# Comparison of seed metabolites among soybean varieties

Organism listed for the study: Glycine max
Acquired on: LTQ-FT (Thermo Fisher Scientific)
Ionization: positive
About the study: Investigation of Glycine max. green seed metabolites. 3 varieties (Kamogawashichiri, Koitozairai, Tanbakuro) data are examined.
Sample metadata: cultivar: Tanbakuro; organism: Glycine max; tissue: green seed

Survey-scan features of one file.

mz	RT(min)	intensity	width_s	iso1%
1133.799	34.25	1.2e3	33	-
1140.614	34.25	8.7e2	28	-
540.947	34.29	3.6e3	31	-
1123.708	34.29	1.9e3	27	-
810.873	34.29	1.9e3	105	-
1125.685	34.29	1.9e3	36	-
714.606	34.29	1.4e3	34	-
683.465	34.29	1.4e3	39	-
1139.742	34.29	9.9e2	38	-
1140.574	34.29	8.3e2	30	-
714.456	34.29	7.9e2	35	-
609.267	34.33	2.5e3	186	-
376.019	34.33	2.5e3	63	-
727.510	34.33	1.5e3	15	-
739.532	34.33	1.2e3	33	-
811.444	34.33	1.0e3	35	-
716.595	34.33	8.0e2	18	-
609.307	34.37	2.6e3	101	-
711.497	34.37	1.7e3	38	-
1134.747	34.37	1.7e3	35	-
1120.695	34.37	1.3e3	31	-
470.358	34.37	1.2e3	35	-
810.326	34.37	1.1e3	46	-
540.612	34.41	3.6e3	82	-
1132.741	34.46	5.1e3	48	-
515.322	34.46	3.6e3	12	-
694.370	34.46	2.0e3	10	-
728.524	34.46	1.6e3	23	-
715.591	34.46	1.5e3	38	-
810.393	34.46	1.3e3	60	-
739.551	34.46	1.2e3	17	-
611.288	34.46	1.2e3	33	-
1139.612	34.46	1.1e3	39	-
717.563	34.46	9.8e2	19	-
714.573	34.50	3.2e3	47	-
703.510	34.50	1.6e3	10	-
380.022	34.50	1.5e3	115	-
1139.701	34.50	1.5e3	45	-
377.033	34.50	9.3e2	48	-
626.280	34.54	1.6e3	33	-
